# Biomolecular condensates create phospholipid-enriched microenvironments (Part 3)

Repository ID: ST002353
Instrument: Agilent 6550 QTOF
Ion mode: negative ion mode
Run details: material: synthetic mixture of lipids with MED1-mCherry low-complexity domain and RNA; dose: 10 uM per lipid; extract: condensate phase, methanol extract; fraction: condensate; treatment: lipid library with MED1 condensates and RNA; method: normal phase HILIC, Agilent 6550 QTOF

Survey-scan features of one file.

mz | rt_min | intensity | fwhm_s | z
499.101 | 1.45 | 7.9e4 | 21 | 1
313.066 | 1.45 | 6.1e4 | 9 | -
714.451 | 1.45 | 5.8e4 | 4 | -
207.012 | 1.46 | 4.7e5 | 13 | 1
227.202 | 1.46 | 2.4e5 | 4 | -
473.287 | 1.50 | 4.2e5 | 6 | 1
448.174 | 1.50 | 1.7e5 | 6 | 1
860.534 | 1.50 | 1.4e5 | 7 | 1
356.171 | 1.50 | 6.7e4 | 4 | -
133.992 | 1.51 | 4.2e6 | 11 | 1
485.283 | 1.51 | 3.5e6 | 9 | 1
200.003 | 1.51 | 1.3e6 | 11 | 1
171.011 | 1.51 | 4.6e5 | 10 | 1
268.991 | 1.51 | 2.9e5 | 9 | -
309.170 | 1.51 | 1.0e5 | 5 | 1
290.974 | 1.51 | 9.9e4 | 8 | -
127.981 | 1.53 | 1.3e5 | 9 | -
269.140 | 1.53 | 1.0e5 | 6 | 1
112.986 | 1.55 | 3.6e5 | 10 | -
68.996 | 1.55 | 6.3e4 | 10 | -
421.291 | 1.58 | 1.8e5 | 5 | 1
216.031 | 1.58 | 1.2e5 | 6 | 1
426.083 | 1.59 | 9.9e5 | 9 | 1
80.965 | 1.59 | 2.3e5 | 11 | -
209.049 | 1.59 | 1.9e5 | 10 | 1
136.992 | 1.59 | 5.9e4 | 22 | -
492.093 | 1.61 | 1.8e5 | 8 | 1
463.099 | 1.61 | 6.0e4 | 11 | -
59.014 | 1.63 | 4.0e5 | 8 | -
211.011 | 1.63 | 2.6e5 | 5 | 1
311.200 | 1.63 | 9.7e4 | 9 | 1
394.272 | 1.63 | 8.0e4 | 7 | 1
341.160 | 1.63 | 7.1e4 | 8 | 1
273.096 | 1.63 | 6.9e4 | 39 | -
218.953 | 1.63 | 6.7e4 | 6 | -
186.967 | 1.65 | 2.9e6 | 6 | 1
34.968 | 1.65 | 6.1e5 | 7 | -
207.030 | 1.65 | 5.9e5 | 5 | 1
36.965 | 1.65 | 3.1e5 | 7 | -
163.040 | 1.65 | 2.3e5 | 5 | -
410.221 | 1.65 | 1.6e5 | 14 | 1
313.066 | 1.65 | 1.3e5 | 6 | -
190.959 | 1.65 | 9.2e4 | 6 | -
241.108 | 1.65 | 9.2e4 | 6 | -
605.155 | 1.65 | 6.9e4 | 4 | -
338.963 | 1.66 | 4.6e5 | 5 | 1
214.987 | 1.66 | 1.6e5 | 3 | -
274.983 | 1.66 | 1.2e5 | 4 | -
365.982 | 1.66 | 1.0e5 | 9 | -
181.015 | 1.66 | 9.7e4 | 16 | -
259.082 | 1.66 | 8.2e4 | 9 | -
216.985 | 1.66 | 5.7e4 | 5 | -
469.967 | 1.66 | 5.7e4 | 4 | -
352.980 | 1.68 | 5.6e4 | 4 | -
691.440 | 1.70 | 3.0e5 | 4 | 1
749.483 | 1.70 | 2.5e5 | 3 | -
807.523 | 1.70 | 1.9e5 | 3 | -
387.045 | 1.70 | 1.4e5 | 12 | -
809.523 | 1.70 | 7.8e4 | 4 | -
170.082 | 1.70 | 6.6e4 | 35 | -
389.042 | 1.70 | 6.1e4 | 14 | -
773.534 | 1.71 | 6.4e5 | 5 | 1
745.503 | 1.71 | 5.9e5 | 4 | 1
721.502 | 1.71 | 4.5e5 | 11 | 1
719.487 | 1.71 | 3.9e5 | 4 | 1
575.356 | 1.71 | 3.5e5 | 4 | 1
633.398 | 1.71 | 3.2e5 | 4 | 1
748.520 | 1.71 | 1.2e5 | 7 | -
133.030 | 1.71 | 1.1e5 | 4 | -
1065.624 | 1.71 | 6.9e4 | 6 | 1
759.518 | 1.71 | 6.4e4 | 5 | -
1037.592 | 1.71 | 6.4e4 | 5 | -
717.471 | 1.71 | 6.3e4 | 5 | -
1013.592 | 1.71 | 6.2e4 | 16 | -
391.226 | 1.73 | 4.7e5 | 6 | 1
517.314 | 1.73 | 3.2e5 | 5 | 1
263.061 | 1.73 | 7.9e4 | 33 | -
683.316 | 1.73 | 7.8e4 | 6 | -
195.030 | 1.73 | 7.2e4 | 19 | -
650.403 | 1.73 | 6.2e4 | 8 | -
291.085 | 1.74 | 2.0e7 | 51 | 1
459.273 | 1.74 | 2.2e5 | 5 | -
170.998 | 1.74 | 1.6e5 | 16 | -
461.270 | 1.74 | 8.2e4 | 5 | -
247.091 | 1.74 | 7.3e4 | 44 | -
273.070 | 1.74 | 6.2e4 | 14 | -
401.231 | 1.76 | 7.7e4 | 5 | -
305.100 | 1.81 | 8.4e4 | 52 | -
244.066 | 1.83 | 9.2e5 | 7 | 1
330.919 | 1.83 | 7.5e4 | 10 | -
571.165 | 1.84 | 7.4e4 | 6 | 1
312.909 | 1.84 | 6.7e4 | 11 | -
167.003 | 1.88 | 6.7e4 | 29 | -
234.948 | 1.91 | 2.2e5 | 19 | -
236.945 | 1.91 | 7.5e4 | 19 | -
192.031 | 1.91 | 7.0e4 | 36 | -
146.025 | 1.91 | 6.3e4 | 40 | -
165.020 | 1.93 | 2.2e6 | 11 | 1
121.030 | 1.93 | 4.0e5 | 13 | 1
200.989 | 1.93 | 8.0e4 | 14 | -
223.025 | 1.93 | 7.6e4 | 15 | -
262.980 | 1.93 | 5.7e4 | 37 | -
227.093 | 1.94 | 1.5e5 | 15 | 1
231.088 | 1.94 | 1.4e5 | 22 | 1
235.097 | 1.94 | 1.1e5 | 15 | 1
130.957 | 1.94 | 1.0e5 | 13 | -
215.092 | 1.94 | 8.1e4 | 28 | -
203.057 | 1.94 | 7.6e4 | 25 | -
143.072 | 1.94 | 5.7e4 | 13 | -
134.895 | 1.96 | 3.5e5 | 60 | -
326.031 | 1.96 | 3.5e5 | 20 | 1
245.103 | 1.96 | 2.0e5 | 24 | 1
234.005 | 1.96 | 1.9e5 | 22 | -
136.892 | 1.96 | 1.4e5 | 60 | -
147.045 | 1.96 | 1.0e5 | 9 | -
138.020 | 1.96 | 9.3e4 | 21 | -
187.062 | 1.96 | 8.7e4 | 21 | -
233.155 | 1.96 | 7.9e4 | 30 | -
293.176 | 1.96 | 7.7e4 | 33 | -
201.077 | 1.96 | 7.7e4 | 20 | -
257.102 | 1.96 | 7.6e4 | 34 | -
190.016 | 1.96 | 6.8e4 | 23 | -
417.071 | 1.96 | 6.3e4 | 25 | -
217.073 | 1.96 | 5.8e4 | 25 | -
154.966 | 1.98 | 2.3e5 | 15 | -
173.047 | 1.98 | 9.5e4 | 21 | -
182.023 | 1.99 | 1.4e5 | 15 | -
288.014 | 2.03 | 8.3e4 | 21 | -
159.031 | 2.03 | 6.9e4 | 21 | -
239.092 | 2.03 | 6.7e4 | 29 | -
168.982 | 2.03 | 5.9e4 | 24 | -
208.935 | 2.04 | 8.6e5 | 22 | -
210.932 | 2.06 | 3.4e5 | 28 | -
211.098 | 2.06 | 2.6e5 | 28 | -
209.935 | 2.06 | 9.2e4 | 21 | -
296.066 | 2.06 | 5.8e4 | 19 | -
312.909 | 2.09 | 9.2e4 | 20 | 1
273.061 | 2.11 | 1.1e5 | 19 | -
242.176 | 2.12 | 2.3e5 | 34 | 1
278.152 | 2.16 | 8.9e4 | 34 | 1
137.997 | 2.17 | 1.2e5 | 16 | -
330.919 | 2.26 | 8.4e4 | 20 | 1
92.928 | 2.29 | 1.7e5 | 42 | -
94.925 | 2.31 | 1.2e5 | 39 | -
539.042 | 2.31 | 8.2e4 | 23 | 1
388.190 | 2.37 | 6.2e4 | 42 | -
602.419 | 2.41 | 7.4e4 | 5 | 1
574.388 | 2.42 | 1.3e5 | 6 | 1
80.965 | 2.49 | 3.2e5 | 17 | -
341.065 | 2.50 | 4.7e5 | 16 | 1
127.017 | 2.50 | 2.3e5 | 21 | -
110.976 | 2.50 | 1.6e5 | 18 | -
403.066 | 2.50 | 6.6e4 | 19 | -
497.168 | 2.52 | 1.1e6 | 21 | 1
483.152 | 2.52 | 2.2e5 | 22 | 1
469.136 | 2.52 | 5.9e4 | 21 | 1
129.014 | 2.54 | 8.8e4 | 23 | -
511.183 | 2.54 | 8.7e4 | 23 | 1
277.192 | 2.54 | 6.4e4 | 4 | -
276.137 | 2.56 | 1.1e5 | 4 | -
34.968 | 2.57 | 3.7e5 | 23 | -
311.154 | 2.57 | 3.7e5 | 4 | 1
36.965 | 2.57 | 1.9e5 | 21 | -
152.003 | 2.59 | 3.8e5 | 12 | 1
134.867 | 2.59 | 7.6e4 | 5 | -
238.039 | 2.59 | 7.5e4 | 14 | -
510.284 | 2.59 | 6.7e4 | 13 | 1
447.135 | 2.60 | 2.7e5 | 12 | 1
423.252 | 2.60 | 1.3e5 | 13 | 1
745.503 | 2.62 | 2.6e5 | 13 | 1
483.273 | 2.62 | 2.3e5 | 13 | 1
719.487 | 2.62 | 2.0e5 | 13 | 1
524.299 | 2.62 | 1.5e5 | 13 | 1
519.149 | 2.62 | 1.3e5 | 22 | 1
809.520 | 2.62 | 1.2e5 | 13 | 1
449.151 | 2.62 | 1.0e5 | 12 | 1
773.535 | 2.64 | 6.4e5 | 13 | 1
721.503 | 2.64 | 5.8e5 | 13 | 1
184.008 | 2.64 | 3.1e5 | 12 | -
747.518 | 2.64 | 3.0e5 | 13 | 1
365.220 | 2.64 | 5.8e4 | 5 | -
571.290 | 2.67 | 7.9e6 | 13 | 1
239.039 | 2.67 | 1.0e5 | 11 | 2
149.025 | 2.67 | 1.0e5 | 19 | 1
193.015 | 2.69 | 1.6e5 | 19 | -
358.063 | 2.69 | 8.2e4 | 12 | -
335.048 | 2.70 | 1.0e5 | 13 | 1
343.996 | 2.72 | 5.0e5 | 9 | 1
436.024 | 2.72 | 3.7e5 | 11 | 1
91.040 | 2.72 | 9.9e4 | 13 | -
184.996 | 2.74 | 2.1e5 | 9 | -
284.027 | 2.74 | 2.0e5 | 7 | -
133.087 | 2.74 | 1.8e5 | 14 | 1
479.083 | 2.74 | 1.7e5 | 12 | 1
182.980 | 2.74 | 1.6e5 | 12 | -
192.052 | 2.74 | 1.4e5 | 11 | -
180.034 | 2.74 | 1.3e5 | 12 | -
94.981 | 2.74 | 1.0e5 | 14 | -
286.970 | 2.74 | 9.1e4 | 10 | -
391.225 | 2.74 | 8.2e4 | 14 | 1
